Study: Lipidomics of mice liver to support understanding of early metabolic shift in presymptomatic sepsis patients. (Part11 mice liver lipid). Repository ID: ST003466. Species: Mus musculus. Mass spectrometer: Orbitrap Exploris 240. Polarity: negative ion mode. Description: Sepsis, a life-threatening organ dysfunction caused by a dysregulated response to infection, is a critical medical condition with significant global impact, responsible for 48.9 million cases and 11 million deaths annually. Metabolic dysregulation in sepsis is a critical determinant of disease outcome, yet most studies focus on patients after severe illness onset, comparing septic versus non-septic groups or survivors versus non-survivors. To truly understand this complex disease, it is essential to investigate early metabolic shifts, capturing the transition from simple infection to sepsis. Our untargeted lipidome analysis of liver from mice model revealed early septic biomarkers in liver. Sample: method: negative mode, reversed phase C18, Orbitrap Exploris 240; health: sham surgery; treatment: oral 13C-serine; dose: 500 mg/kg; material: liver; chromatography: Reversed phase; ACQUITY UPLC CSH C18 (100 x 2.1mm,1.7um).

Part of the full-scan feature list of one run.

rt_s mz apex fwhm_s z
410 1070.494 7.3e4 7 -
410 281.950 7.3e4 5 -
410 1094.498 7.0e4 14 -
410 1123.450 6.7e4 6 -
410 1100.447 6.7e4 5 -
410 1177.461 6.1e4 6 -
410 806.102 5.7e4 5 -
410 1116.493 2.9e5 14 -
410 910.514 1.9e5 8 1
410 1039.485 1.2e5 14 1
410 1246.450 1.1e5 7 -
410 992.487 1.1e5 19 -
410 300.013 8.1e4 14 -
410 770.513 7.4e4 5 -
410 1044.495 6.7e4 7 -
411 976.506 1.5e5 13 -
411 1065.488 1.2e5 13 -
411 1118.500 1.0e5 7 -
411 1184.482 1.0e5 15 1
411 258.952 7.8e4 14 -
411 1133.474 7.0e4 16 1
412 814.560 2.8e5 15 -
412 211.949 1.1e5 5 -
412 271.921 1.0e5 13 -
412 1055.463 7.7e4 19 -
412 467.190 6.8e4 26 -
412 229.874 1.3e5 24 -
412 750.529 9.4e4 7 -
412 347.020 8.3e4 24 -
412 535.288 7.5e4 22 -
412 257.955 7.5e4 20 -
412 440.910 5.8e4 15 -
413 225.002 7.1e4 15 -
413 1009.139 7.0e4 4 -
413 318.023 7.0e4 12 -
413 1162.486 5.9e4 9 -
414 204.974 2.4e5 24 -
414 261.892 1.2e5 21 -
414 303.939 6.6e4 4 -
414 366.911 5.8e4 19 -
414 1008.149 5.7e4 5 -
414 252.997 2.7e5 25 -
415 248.960 9.5e4 22 -
415 675.520 7.3e4 7 1
416 820.571 8.0e4 7 1
416 203.978 6.2e4 21 -
417 274.960 9.6e4 19 -
417 460.104 6.2e4 17 -
417 313.968 6.1e4 16 -
418 228.960 2.6e5 25 -
418 308.908 8.6e4 21 -
418 543.224 8.1e4 14 1
418 246.965 7.0e4 17 -
418 254.957 2.0e5 21 -
418 502.137 1.6e5 21 -
418 492.109 1.2e5 21 -
418 960.536 9.4e4 9 1
418 348.984 6.9e4 15 -
419 1012.550 2.6e5 9 1
419 866.546 2.6e5 9 -
419 1074.521 2.4e5 10 1
419 306.937 1.9e5 17 -
419 271.007 1.8e5 31 -
419 1142.509 1.1e5 11 1
419 929.540 1.1e5 8 1
419 313.054 1.1e5 21 -
419 893.564 1.0e5 8 -
419 885.550 7.9e4 7 1
419 212.946 6.8e4 18 -
419 950.499 6.8e4 9 1
419 1028.523 6.1e4 9 1
420 918.481 3.0e5 8 1
420 986.470 1.6e5 9 1
420 504.135 1.2e5 18 -
420 990.556 9.0e4 9 1
420 1136.491 8.6e4 9 1
420 979.451 6.3e4 5 1
420 954.476 5.9e4 8 1
420 924.498 1.7e5 9 1
420 263.889 9.3e4 21 -
420 231.918 6.8e4 21 -
420 307.937 6.0e4 4 -
421 235.926 2.4e5 3 -
421 215.868 2.3e5 19 -
421 217.866 1.6e5 16 -
421 946.569 1.6e5 9 -
421 928.539 1.5e5 9 -
421 229.920 1.0e5 21 -
421 212.911 7.5e4 19 -
421 241.946 7.0e4 4 -
421 1204.478 6.9e4 9 -
421 1048.440 5.9e4 9 1
421 894.567 5.7e4 7 -
422 858.517 9.5e4 9 -
422 859.520 8.8e4 8 1
422 932.496 8.5e4 7 -
422 1076.527 7.8e4 9 -
422 1018.494 7.2e4 11 1
422 750.506 6.4e4 5 -
422 221.842 2.9e5 21 -
422 494.106 9.6e4 20 -
423 232.915 6.8e4 18 -
424 712.492 1.6e5 7 1
424 638.834 7.3e4 11 -
424 288.936 2.2e5 22 -
424 310.870 6.0e4 19 -
425 209.834 6.9e4 18 -
426 310.931 2.0e5 19 -
426 207.837 1.8e5 18 -
426 378.918 1.4e5 20 -
426 257.819 1.4e5 19 -
426 434.872 9.9e4 23 -
426 223.839 5.8e4 20 -
426 205.840 2.0e5 18 -
426 570.846 1.1e5 19 -
427 440.889 2.2e5 21 -
427 900.084 7.1e4 4 1
427 446.906 5.9e4 10 -
428 372.901 1.9e5 20 -
428 508.876 1.4e5 19 -
428 896.089 1.2e5 5 1
428 294.885 1.1e5 20 -
428 321.904 7.9e4 19 -
428 226.966 7.0e4 21 -
428 576.863 6.8e4 19 -
428 701.297 1.8e5 6 1
428 248.900 1.2e5 20 -
428 844.531 1.2e5 7 1
428 316.887 6.3e4 19 -
429 908.117 8.8e4 6 1
429 859.199 6.7e4 5 1
429 907.119 5.9e4 6 -
430 790.539 1.5e5 7 1
430 255.822 1.5e5 19 -
430 502.859 1.2e5 20 -
430 732.496 7.5e4 7 -
431 1151.481 2.2e5 4 1
431 1027.478 1.2e5 3 -
431 1099.461 1.2e5 6 1
431 1073.467 1.1e5 5 -
431 543.224 1.1e5 3 -
431 1219.465 8.8e4 3 -
431 1011.494 8.4e4 3 -
432 943.508 3.3e5 4 1
432 970.521 1.9e5 6 1
432 1167.448 1.5e5 3 1
432 1089.511 1.3e5 4 1
432 1037.495 1.3e5 5 -
432 622.466 9.8e4 6 -
432 1105.481 9.4e4 3 -
432 326.187 6.2e4 3 -
432 1052.452 5.7e4 3 -
432 585.329 3.4e5 6 1
432 1005.496 2.0e5 5 -
432 985.472 1.4e5 7 -
432 1075.457 8.5e4 3 -
432 1067.467 6.7e4 3 -
432 1013.494 5.8e4 3 -
433 973.522 1.4e5 5 -
433 1092.494 1.2e5 4 -
433 987.475 7.9e4 5 -
433 969.511 2.3e5 6 -
433 343.994 1.7e5 16 -
433 999.529 1.6e5 7 -
433 299.919 1.5e5 4 -
433 861.551 1.2e5 6 -
433 1086.480 9.6e4 5 -
433 221.385 8.2e4 3 -
433 312.172 7.8e4 8 -
433 305.216 6.9e4 12 -
433 593.122 6.1e4 6 -
434 201.071 1.8e5 13 -
434 221.391 1.1e5 6 -
434 422.230 7.0e4 5 -
435 227.495 1.2e5 9 -
435 277.184 1.1e5 11 -
435 911.527 1.1e5 5 -
435 993.474 1.1e5 6 -
435 449.312 9.5e4 11 -
435 231.932 3.3e5 13 -
435 861.478 2.3e5 10 1
435 492.362 1.9e5 13 -
435 239.060 1.2e5 10 -
435 265.148 9.4e4 7 -
435 313.078 8.0e4 7 -
436 291.200 9.7e4 12 -
436 362.875 6.6e4 18 -
437 203.074 2.9e5 9 -
437 940.540 2.4e5 12 -
437 833.504 1.7e5 11 -
437 227.492 9.9e4 9 -
438 421.226 3.0e5 12 -
438 822.466 1.5e5 9 -
438 1017.497 9.4e4 5 -
439 907.432 2.5e5 5 1
439 819.534 1.4e5 12 -
439 910.441 1.3e5 8 1
439 1030.464 1.1e5 14 -
439 897.556 1.1e5 12 -
439 942.545 9.9e4 4 -
439 206.643 6.6e4 6 -
439 878.522 3.5e5 14 -
439 896.487 2.6e5 8 1
439 1022.423 2.0e5 14 1
439 1031.536 1.6e5 11 1
439 967.481 1.4e5 4 -
439 1085.475 1.1e5 5 -
439 344.135 7.7e4 7 -
440 860.475 3.3e5 12 -
440 876.490 2.0e5 12 1
440 1086.475 1.5e5 9 1
440 1029.444 1.1e5 7 -
441 896.553 3.3e5 13 -
441 843.550 3.0e5 17 -
441 820.466 2.5e5 7 1
441 846.473 2.2e5 18 1
441 1092.493 1.6e5 9 1
441 960.538 1.2e5 6 -
441 966.472 1.0e5 7 -
441 976.430 9.4e4 9 -
441 883.455 6.5e4 5 -
441 910.523 2.5e5 16 -
441 884.517 2.1e5 10 -
441 941.543 1.8e5 10 -
441 911.567 1.8e5 6 1
441 966.410 6.1e4 4 -
442 879.526 1.5e5 14 -
442 685.481 1.4e5 19 -
442 914.460 1.0e5 11 -
442 944.475 9.4e4 6 -
442 1154.464 9.2e4 7 -
443 962.535 3.5e5 14 1
443 1028.440 1.7e5 7 -
443 882.452 1.6e5 11 -
443 946.491 1.5e5 7 -
443 968.486 1.1e5 5 -
443 888.452 1.0e5 6 -
443 978.509 1.0e5 8 1
443 1090.411 9.6e4 5 -
443 950.428 7.7e4 5 -
443 258.952 5.7e4 8 -
443 1014.480 1.1e5 7 -
443 1222.450 6.1e4 5 -
444 242.943 2.1e5 7 -
444 288.936 1.8e5 9 -
444 254.957 1.6e5 8 -
444 512.166 1.2e5 10 -
444 973.507 6.5e4 7 -
444 736.492 6.1e4 5 -
444 231.871 5.8e4 7 -
445 228.960 2.4e5 9 -
445 502.137 1.9e5 7 1
445 263.889 7.1e4 7 -
445 507.294 7.1e4 10 -
445 347.020 6.8e4 10 -
445 225.002 6.5e4 6 -
445 341.049 3.4e5 9 -
445 252.997 2.6e5 8 -
445 271.007 1.8e5 10 -
445 204.974 1.6e5 9 -
445 306.937 1.5e5 9 -
445 440.888 1.2e5 7 -
445 310.931 1.0e5 9 -
445 255.822 9.5e4 6 -
445 467.190 9.3e4 7 -
445 494.106 8.8e4 6 -
445 543.224 8.0e4 9 -
445 257.955 7.8e4 9 -
445 212.946 7.5e4 9 -
445 434.872 7.2e4 7 -
445 248.900 7.1e4 7 -
445 508.876 7.0e4 7 -
445 313.054 6.9e4 7 -
445 348.984 6.7e4 9 -
445 378.918 6.6e4 5 -
445 274.960 6.2e4 6 -
446 372.901 1.1e5 7 -
446 261.892 8.0e4 6 -
446 300.013 6.5e4 7 -
446 257.819 6.4e4 6 -
446 294.885 6.3e4 7 -
446 1057.541 5.7e4 8 -
447 219.845 3.1e5 7 -
447 221.842 2.4e5 7 -
447 215.868 2.4e5 7 -
447 239.949 2.1e5 8 -
447 205.840 1.8e5 5 -
447 229.874 1.7e5 9 -
447 207.837 1.7e5 5 -
447 225.897 1.7e5 3 -
447 229.920 1.5e5 5 -
447 217.866 1.2e5 5 -
447 212.911 1.2e5 3 -
447 932.104 1.1e5 5 -
447 231.918 1.0e5 7 -
447 1118.505 9.6e4 10 1
447 239.903 9.4e4 10 -
447 308.908 9.2e4 7 -
447 241.946 7.7e4 5 -
447 1040.484 7.1e4 9 1
447 271.921 7.0e4 7 -
447 904.152 1.1e5 7 -
447 492.109 8.5e4 7 -
447 1049.444 8.4e4 5 -
447 565.281 7.8e4 7 -
447 1112.492 7.3e4 8 -
447 1180.478 5.9e4 5 -
447 318.023 5.7e4 10 -
448 988.547 1.9e5 10 1
448 898.183 1.4e5 4 1
448 872.485 1.4e5 7 1
448 844.550 1.3e5 16 1
448 896.184 1.3e5 6 1
448 848.481 1.2e5 14 -
448 248.960 1.1e5 11 -
448 749.581 1.1e5 9 1
448 972.501 9.3e4 9 -
448 869.566 8.3e4 10 -
448 910.453 6.7e4 5 -
448 866.583 6.2e4 7 -
449 986.468 3.4e5 7 1
449 947.182 2.8e5 6 1
449 842.546 2.2e5 10 -
449 1050.521 2.0e5 8 1
449 886.490 1.9e5 4 1
449 1054.455 1.5e5 7 1
449 908.469 1.4e5 5 -
449 903.150 1.2e5 5 -
449 1116.428 1.1e5 5 -
449 992.483 8.9e4 7 -
449 211.949 7.3e4 9 -
449 935.464 7.2e4 5 -
449 815.504 6.7e4 6 -
449 902.504 1.4e5 7 -
449 903.506 1.4e5 6 -
449 904.538 1.1e5 9 -
449 571.469 1.0e5 4 -
449 905.149 9.8e4 6 -
449 940.475 9.3e4 5 -
449 936.457 8.5e4 4 -
449 572.463 8.0e4 5 -
449 970.493 7.7e4 9 1
449 1002.442 7.2e4 7 -
449 895.488 6.3e4 6 -
449 1070.429 6.2e4 3 -
450 864.574 3.2e5 8 1
450 1048.440 1.3e5 5 -
450 950.180 1.1e5 7 -
450 597.485 1.0e5 5 -
450 859.521 8.4e4 7 -
450 966.554 7.8e4 6 -
450 934.457 7.1e4 7 -
450 734.535 6.0e4 3 -
450 727.108 3.5e5 7 1
450 744.563 2.2e5 10 -
450 815.178 1.9e5 7 -
450 816.180 1.8e5 6 -
450 570.466 1.5e5 5 -
450 937.543 1.5e5 18 -
450 1018.485 1.3e5 18 -
450 653.087 8.0e4 6 -
452 922.495 2.6e5 18 1
452 730.106 9.0e4 6 -
452 1084.472 6.9e4 7 -
452 227.495 6.8e4 6 -
452 201.071 1.9e5 9 -
452 377.272 1.5e5 19 -
452 745.565 1.3e5 9 -
453 950.493 2.6e5 14 1
453 742.543 2.1e5 6 -
453 834.566 1.3e5 9 -
453 870.491 9.1e4 7 -
453 200.637 7.6e4 11 -
454 203.074 1.9e5 9 -
454 206.979 1.0e5 4 -
454 936.538 2.6e5 14 -
454 227.492 8.5e4 11 -
454 594.123 6.9e4 8 -
455 743.541 1.7e5 8 -
455 465.247 1.5e5 20 -
455 200.894 1.0e5 8 -
455 200.889 6.0e4 3 -
456 795.533 3.1e5 12 -
456 952.492 1.6e5 11 -
456 200.643 1.6e5 10 -
456 989.492 1.4e5 13 -
456 836.544 1.3e5 10 -
456 505.052 1.3e5 7 -
456 835.567 8.1e4 9 -
456 593.122 2.0e5 8 -
456 565.281 1.6e5 12 -
456 949.502 1.5e5 12 -
456 837.545 1.2e5 5 -
456 757.190 1.1e5 6 -
457 203.082 2.1e5 12 -
457 993.486 1.9e5 14 -
457 1008.540 1.2e5 12 -
457 803.436 1.1e5 3 -
457 947.495 1.0e5 9 -
457 291.200 6.7e4 28 -
